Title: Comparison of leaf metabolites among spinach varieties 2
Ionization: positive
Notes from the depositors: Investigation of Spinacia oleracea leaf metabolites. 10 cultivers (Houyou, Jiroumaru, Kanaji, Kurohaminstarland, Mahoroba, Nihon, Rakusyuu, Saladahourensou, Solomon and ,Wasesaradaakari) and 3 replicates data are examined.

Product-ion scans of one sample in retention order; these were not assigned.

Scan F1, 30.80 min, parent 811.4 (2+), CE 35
intense, 25-100%: 736.7 680.4 737.5 | moderate, 5-25%: 788.3 1165.6 666.1 1164.6 722.7 802.2 1066.5

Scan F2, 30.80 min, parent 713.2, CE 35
intense, 25-100%: 361.1 | moderate, 5-25%: 353.2 328.2 | faint, 0-5%: 260.1 346.2 331.1 345.2 299.1 335.2 303.1

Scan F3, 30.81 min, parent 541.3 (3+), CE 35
intense, 25-100%: 736.9 | moderate, 5-25%: 491.6 509.8 525.9 | faint, 0-5%: 680.1 498.0 583.4 525.2 489.7 529.2

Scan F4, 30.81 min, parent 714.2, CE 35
intense, 25-100%: 361.1 362.1 | moderate, 5-25%: 353.1 | faint, 0-5%: 260.1 346.1 328.2 331.1 354.1 345.1 329.2

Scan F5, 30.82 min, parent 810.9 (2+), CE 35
intense, 25-100%: 736.3 737.0 680.1 1164.6 | moderate, 5-25%: 787.9 788.6 1165.6 1065.5 1221.6 722.7

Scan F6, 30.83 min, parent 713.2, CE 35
intense, 25-100%: 361.2 | moderate, 5-25%: 353.2 | faint, 0-5%: 260.2 328.2 346.2 331.1 345.1 303.2 335.1

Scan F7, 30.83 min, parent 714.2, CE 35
intense, 25-100%: 361.2 | moderate, 5-25%: 362.2 353.1 | faint, 0-5%: 328.1 260.1 346.2 331.2 345.2 354.1 335.1

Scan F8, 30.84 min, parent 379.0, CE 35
intense, 25-100%: 311.0 310.1

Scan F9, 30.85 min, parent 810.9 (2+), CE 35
intense, 25-100%: 736.6 680.1 | moderate, 5-25%: 788.1 1164.5 722.7 1165.6 665.8 793.3 1065.6 1221.6

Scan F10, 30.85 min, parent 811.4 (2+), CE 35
intense, 25-100%: 736.8 680.6 788.5 | moderate, 5-25%: 737.5 1165.5 722.9 679.8 666.3 793.7 1164.5

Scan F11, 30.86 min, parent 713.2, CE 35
intense, 25-100%: 361.1 | moderate, 5-25%: 353.0 | faint, 0-5%: 328.1 331.1 260.1 346.2 345.1 303.2 299.1 271.2

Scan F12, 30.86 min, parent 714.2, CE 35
intense, 25-100%: 361.1 362.1 | moderate, 5-25%: 353.1 346.2 | faint, 0-5%: 328.0 331.1 354.1 260.1 329.1 345.2

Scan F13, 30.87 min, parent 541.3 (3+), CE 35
intense, 25-100%: 736.9 | moderate, 5-25%: 491.7 510.0 | faint, 0-5%: 680.3 525.8 498.0 456.4 626.3 583.0 1222.6

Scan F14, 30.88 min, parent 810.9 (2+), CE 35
intense, 25-100%: 736.6 680.5 | moderate, 5-25%: 679.7 788.1 1164.6 722.7 666.2 737.5 1165.6 793.2

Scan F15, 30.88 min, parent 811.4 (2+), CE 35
intense, 25-100%: 737.1 680.2 | moderate, 5-25%: 736.4 788.5 1165.5 681.0 1164.6 723.0 1222.5 666.5

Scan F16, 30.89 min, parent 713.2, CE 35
intense, 25-100%: 361.1 | moderate, 5-25%: 353.0 | faint, 0-5%: 328.2 331.1 346.1 260.1 345.1 303.1 335.1 299.1

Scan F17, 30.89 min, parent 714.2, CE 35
intense, 25-100%: 361.1 362.1 | moderate, 5-25%: 353.1 | faint, 0-5%: 354.2 346.2 328.1 260.1 331.2 329.3 261.1

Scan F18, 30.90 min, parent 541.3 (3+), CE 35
intense, 25-100%: 736.9 | moderate, 5-25%: 491.5 509.8 526.0 | faint, 0-5%: 680.2 482.3 492.2 583.1 498.4 497.7

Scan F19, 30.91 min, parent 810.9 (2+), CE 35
intense, 25-100%: 737.0 736.3 679.9 680.5 1164.5 | moderate, 5-25%: 787.9 722.7 666.1 788.6 1165.6

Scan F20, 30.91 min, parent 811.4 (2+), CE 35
intense, 25-100%: 736.8 680.2 | moderate, 5-25%: 737.6 788.3 722.9 1164.6 1165.6 666.5 681.1 793.8

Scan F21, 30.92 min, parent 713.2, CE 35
intense, 25-100%: 361.2 | moderate, 5-25%: 353.1 | faint, 0-5%: 328.1 260.1 331.1 346.1 345.2 303.2 335.0

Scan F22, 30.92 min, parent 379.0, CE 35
intense, 25-100%: 311.0 310.0

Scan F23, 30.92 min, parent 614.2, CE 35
intense, 25-100%: 596.2 400.2 581.3 | moderate, 5-25%: 597.0 539.6 401.3 590.9 415.2 458.5 546.9

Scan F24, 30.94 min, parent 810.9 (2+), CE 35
intense, 25-100%: 680.0 737.0 736.3 1164.5 788.1 | moderate, 5-25%: 722.6 666.0 1165.5 1065.5 793.2

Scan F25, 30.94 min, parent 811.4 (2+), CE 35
intense, 25-100%: 737.1 680.2 736.5 | moderate, 5-25%: 788.2 681.1 1165.5 722.9 793.4 666.2 1164.5

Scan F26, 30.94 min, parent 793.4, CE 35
intense, 25-100%: 451.3 415.2 433.4 469.3 307.3 349.5 397.4 | moderate, 5-25%: 325.2 341.1 613.0

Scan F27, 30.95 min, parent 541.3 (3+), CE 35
intense, 25-100%: 736.7 | moderate, 5-25%: 491.5 509.8 737.4 525.8 | faint, 0-5%: 680.3 497.8 583.0 481.9 498.4

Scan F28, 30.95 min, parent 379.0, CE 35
intense, 25-100%: 311.0 310.0

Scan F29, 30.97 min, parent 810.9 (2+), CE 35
intense, 25-100%: 736.4 737.0 680.1 1164.5 788.1 | moderate, 5-25%: 666.1 1165.5 722.6 793.3 1221.6

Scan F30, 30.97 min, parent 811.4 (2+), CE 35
intense, 25-100%: 737.0 680.3 | moderate, 5-25%: 788.4 736.4 1165.6 722.8 681.1 1164.6 793.8 789.1

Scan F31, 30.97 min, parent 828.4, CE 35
intense, 25-100%: 700.6 699.3 737.1 764.6 | moderate, 5-25%: 666.1 738.2 765.5 806.1 753.3 792.8

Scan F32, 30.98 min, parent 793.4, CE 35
intense, 25-100%: 415.3 433.2 451.3 307.2 469.3 | moderate, 5-25%: 323.4 349.3 239.2 377.3 403.4

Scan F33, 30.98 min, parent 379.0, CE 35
intense, 25-100%: 311.0 310.0

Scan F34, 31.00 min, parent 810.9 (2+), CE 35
intense, 25-100%: 736.6 680.1 | moderate, 5-25%: 788.1 1164.6 737.4 666.0 722.7 1165.6 793.6 1065.5

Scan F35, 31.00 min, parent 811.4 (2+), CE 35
intense, 25-100%: 736.6 680.5 737.5 | moderate, 5-25%: 679.8 666.2 1164.5 1165.5 788.6 723.1 793.3

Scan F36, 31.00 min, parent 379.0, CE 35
intense, 25-100%: 311.0 310.0

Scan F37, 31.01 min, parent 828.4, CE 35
intense, 25-100%: 699.3 764.7 701.0 737.4 700.3 666.3 | moderate, 5-25%: 736.7 805.5 632.9 633.7

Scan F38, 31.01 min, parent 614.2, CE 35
intense, 25-100%: 597.0 596.2 452.3 581.3 401.4 451.3 591.3 399.2 439.3 540.1

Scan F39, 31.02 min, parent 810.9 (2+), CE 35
intense, 25-100%: 736.6 679.8 680.5 | moderate, 5-25%: 788.2 1164.6 666.2 722.7 793.6 1165.6 737.5

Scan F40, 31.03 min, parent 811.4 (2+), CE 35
intense, 25-100%: 736.8 680.3 737.5 | moderate, 5-25%: 723.0 788.4 1165.6 681.0 666.3 1164.6 793.8

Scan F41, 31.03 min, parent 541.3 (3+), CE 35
intense, 25-100%: 736.8 | moderate, 5-25%: 491.6 509.9 680.3 525.7 | faint, 0-5%: 498.1 583.2 482.3 626.2 456.3

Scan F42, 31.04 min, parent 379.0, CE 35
intense, 25-100%: 311.0 310.0

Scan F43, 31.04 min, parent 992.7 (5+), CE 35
intense, 25-100%: 1104.8 1048.2 1107.3 764.6 1377.0 821.1 1273.9 949.3 944.5 1064.8

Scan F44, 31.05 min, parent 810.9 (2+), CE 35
intense, 25-100%: 736.5 680.5 679.8 | moderate, 5-25%: 1164.5 722.6 787.9 666.1 788.6 737.4 1165.5

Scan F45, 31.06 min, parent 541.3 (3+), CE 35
intense, 25-100%: 736.8 | moderate, 5-25%: 737.4 509.9 491.6 | faint, 0-5%: 680.3 525.9 498.4 583.0 497.8 482.3

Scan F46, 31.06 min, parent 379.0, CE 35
intense, 25-100%: 311.0 310.0

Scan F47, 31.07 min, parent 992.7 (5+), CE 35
intense, 25-100%: 1104.8 1048.3 944.8 1273.9 949.3 700.6 1107.2 764.5 1235.9 1376.3

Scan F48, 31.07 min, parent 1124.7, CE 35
intense, 25-100%: 1066.6 1106.6 | moderate, 5-25%: 1065.7 995.7 | faint, 0-5%: 1038.8 1067.6 864.6 1105.6 1062.7 1096.7

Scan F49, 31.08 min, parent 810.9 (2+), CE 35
intense, 25-100%: 736.6 679.8 | moderate, 5-25%: 680.5 788.1 1164.6 666.0 722.7 1165.6 1065.4 737.5

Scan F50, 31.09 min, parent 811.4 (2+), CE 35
intense, 25-100%: 737.1 680.5 736.3 | moderate, 5-25%: 679.9 1165.5 788.7 1164.5 666.2 722.9 793.7

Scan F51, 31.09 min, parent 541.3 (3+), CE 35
intense, 25-100%: 736.7 | moderate, 5-25%: 491.5 510.0 737.4 498.1 | faint, 0-5%: 525.9 680.2 583.0 1066.6 453.9

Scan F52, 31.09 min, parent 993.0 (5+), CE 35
intense, 25-100%: 1104.8 944.7 1048.3 1274.0 1376.5 700.6 1107.5 1236.0 764.4 1064.9

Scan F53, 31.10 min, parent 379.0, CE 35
intense, 25-100%: 311.0 310.1

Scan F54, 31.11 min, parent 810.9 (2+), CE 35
intense, 25-100%: 736.5 680.1 | moderate, 5-25%: 788.2 1164.5 666.1 722.6 737.4 1165.6 1065.5 1221.6

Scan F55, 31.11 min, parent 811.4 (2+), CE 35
intense, 25-100%: 737.1 680.2 736.4 | moderate, 5-25%: 788.5 1165.5 666.3 1164.5 722.7 787.9 793.2

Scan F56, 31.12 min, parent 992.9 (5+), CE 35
intense, 25-100%: 1104.6 1048.3 1107.3 1376.5 949.1 1235.8 1273.8 944.6 764.4 821.0

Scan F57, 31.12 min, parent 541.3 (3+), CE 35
intense, 25-100%: 736.7 | moderate, 5-25%: 491.5 509.8 680.1 525.8 | faint, 0-5%: 737.4 497.9 583.0 626.3 456.2

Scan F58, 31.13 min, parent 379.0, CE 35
intense, 25-100%: 311.1 310.0

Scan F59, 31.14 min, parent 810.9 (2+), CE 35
intense, 25-100%: 736.4 680.1 737.0 788.1 1164.5 | moderate, 5-25%: 722.7 666.1 793.2 1165.6 680.9

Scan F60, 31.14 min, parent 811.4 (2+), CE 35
intense, 25-100%: 737.1 736.3 680.5 679.9 | moderate, 5-25%: 788.1 1164.5 722.6 1165.5 666.6 793.5

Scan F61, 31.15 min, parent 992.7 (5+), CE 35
intense, 25-100%: 1104.8 944.8 1048.3 764.6 1376.4 821.1 700.4 1107.2 949.2 1273.9

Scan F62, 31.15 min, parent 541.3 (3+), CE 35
intense, 25-100%: 736.9 | moderate, 5-25%: 491.6 510.0 526.0 | faint, 0-5%: 498.0 680.2 626.4 485.6

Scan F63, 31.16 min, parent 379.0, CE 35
intense, 25-100%: 311.0 310.0

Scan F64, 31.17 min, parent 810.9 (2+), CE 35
intense, 25-100%: 736.6 679.8 680.5 | moderate, 5-25%: 788.1 1164.6 666.2 1065.5 737.5 1165.5 1221.6

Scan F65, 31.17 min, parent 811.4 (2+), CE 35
intense, 25-100%: 736.7 680.6 737.5 | moderate, 5-25%: 788.3 1165.6 666.3 722.8 679.8 1164.5 794.1

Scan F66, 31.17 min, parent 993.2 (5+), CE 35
intense, 25-100%: 1104.7 1048.3 1376.5 764.6 1273.9 1107.1 944.6 1105.4 821.1 949.2

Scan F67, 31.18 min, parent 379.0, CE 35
intense, 25-100%: 311.0 310.1

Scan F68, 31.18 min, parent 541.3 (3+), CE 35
intense, 25-100%: 736.8 | moderate, 5-25%: 737.4 491.6 509.9 525.9 | faint, 0-5%: 498.4 680.1 529.5 474.7 583.4

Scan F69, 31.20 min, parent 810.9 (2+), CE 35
intense, 25-100%: 736.6 679.9 | moderate, 5-25%: 680.5 788.1 1164.5 666.1 737.4 723.0 722.4 1165.5

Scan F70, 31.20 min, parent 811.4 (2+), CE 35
intense, 25-100%: 737.1 680.5 736.5 788.5 | moderate, 5-25%: 722.8 1165.5 666.2 1164.6 679.8 1066.5

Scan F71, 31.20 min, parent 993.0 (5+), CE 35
intense, 25-100%: 1048.3 1104.6 1376.4 1105.2 1107.2 1274.0 1235.9 821.2 949.2 764.4

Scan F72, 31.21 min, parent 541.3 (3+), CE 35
intense, 25-100%: 736.8 | moderate, 5-25%: 491.6 509.9 680.3 525.9 | faint, 0-5%: 498.1 626.2 482.4 582.6

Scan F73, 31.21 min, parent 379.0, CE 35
intense, 25-100%: 311.0 310.0

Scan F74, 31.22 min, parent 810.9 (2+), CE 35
intense, 25-100%: 736.6 679.9 680.5 | moderate, 5-25%: 788.2 1164.6 722.6 666.1 1165.6 737.4 1065.6

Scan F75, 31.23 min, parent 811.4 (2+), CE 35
intense, 25-100%: 736.7 680.2 | moderate, 5-25%: 737.5 788.2 722.7 1164.5 1165.6 666.6 681.0 665.8

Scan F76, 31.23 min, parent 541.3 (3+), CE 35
intense, 25-100%: 736.9 | moderate, 5-25%: 491.6 509.9 680.2 | faint, 0-5%: 525.8 498.1 482.1 626.4 582.8 456.4

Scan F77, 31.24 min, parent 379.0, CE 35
intense, 25-100%: 311.0 310.0

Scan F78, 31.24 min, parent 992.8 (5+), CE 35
intense, 25-100%: 1104.6 1107.2 1376.5 1048.2 1273.8 944.7 764.7 1064.7 934.7 949.2

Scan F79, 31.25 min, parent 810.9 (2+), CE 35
intense, 25-100%: 736.6 679.9 680.5 | moderate, 5-25%: 788.1 1164.5 722.6 1165.6 666.1 737.5 1221.6

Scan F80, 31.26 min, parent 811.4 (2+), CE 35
intense, 25-100%: 736.8 680.6 737.5 | moderate, 5-25%: 788.3 679.9 1165.5 722.7 666.2 1164.5 802.0

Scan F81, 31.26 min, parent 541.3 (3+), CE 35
intense, 25-100%: 736.8 | moderate, 5-25%: 491.5 509.9 737.4 525.8 680.4 498.0 | faint, 0-5%: 583.4 482.1 808.4

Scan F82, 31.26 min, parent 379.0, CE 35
intense, 25-100%: 311.0 310.0

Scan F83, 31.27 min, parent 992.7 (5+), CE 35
intense, 25-100%: 1104.8 1048.2 1107.2 1376.7 1235.9 764.6 944.6 1064.7 820.9 949.2

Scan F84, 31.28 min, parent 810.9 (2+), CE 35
intense, 25-100%: 736.6 680.1 | moderate, 5-25%: 788.1 1164.6 722.6 737.4 1165.6 666.7 665.9 1221.5

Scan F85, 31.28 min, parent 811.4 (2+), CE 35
intense, 25-100%: 736.8 680.2 737.5 | moderate, 5-25%: 681.1 723.1 1165.5 788.3 789.0 666.5 793.7

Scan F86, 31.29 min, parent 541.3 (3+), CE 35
intense, 25-100%: 736.8 | moderate, 5-25%: 737.5 491.5 510.0 526.0 680.3 | faint, 0-5%: 498.0 583.0 482.2 454.0

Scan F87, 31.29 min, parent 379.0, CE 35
intense, 25-100%: 311.0 310.0

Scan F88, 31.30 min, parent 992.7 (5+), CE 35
intense, 25-100%: 1104.9 1048.4 1107.3 944.7 949.3 764.5 1377.0 1274.3 700.5 1236.2

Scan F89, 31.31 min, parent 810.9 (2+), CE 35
intense, 25-100%: 736.6 679.8 | moderate, 5-25%: 680.5 1164.5 1165.5 788.6 787.9 737.5 793.4 666.1

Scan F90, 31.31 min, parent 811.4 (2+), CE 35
intense, 25-100%: 736.7 680.6 | moderate, 5-25%: 737.5 679.8 788.2 666.2 1165.5 722.8 1164.5 794.0

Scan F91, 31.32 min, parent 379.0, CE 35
intense, 25-100%: 311.0 310.0

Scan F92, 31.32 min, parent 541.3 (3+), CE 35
intense, 25-100%: 736.8 | moderate, 5-25%: 491.6 510.0 525.9 498.0 | faint, 0-5%: 680.3 582.8 626.3 482.3 456.3

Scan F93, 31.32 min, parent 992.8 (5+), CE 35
intense, 25-100%: 1104.6 1048.1 1376.4 1107.0 1064.8 764.6 820.9 1235.7 1274.2 700.4

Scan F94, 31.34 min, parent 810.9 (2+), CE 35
intense, 25-100%: 736.6 680.5 679.8 | moderate, 5-25%: 788.2 1164.6 722.6 737.5 1165.6 666.1 793.2

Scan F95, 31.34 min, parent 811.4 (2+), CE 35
intense, 25-100%: 736.8 680.2 | moderate, 5-25%: 737.6 788.6 1165.5 722.8 666.5 793.7 681.1 1164.5

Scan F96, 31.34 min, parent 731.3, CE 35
intense, 25-100%: 699.1 | moderate, 5-25%: 608.2 576.2 655.2 | faint, 0-5%: 613.3 681.3 595.4 645.1 448.2 445.2

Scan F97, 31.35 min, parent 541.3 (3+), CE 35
intense, 25-100%: 736.9 | moderate, 5-25%: 509.9 491.6 526.1 680.3 498.0 | faint, 0-5%: 583.0 626.4 525.2 404.9

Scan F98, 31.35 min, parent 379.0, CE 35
intense, 25-100%: 311.0 310.0

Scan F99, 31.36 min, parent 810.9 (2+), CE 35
intense, 25-100%: 736.3 737.0 680.2 1164.5 666.1 | moderate, 5-25%: 788.6 722.6 787.9 1165.5 793.1

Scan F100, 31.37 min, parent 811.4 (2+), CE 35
intense, 25-100%: 736.7 680.6 737.5 679.9 | moderate, 5-25%: 1165.5 788.3 1164.5 666.1 723.2 793.9
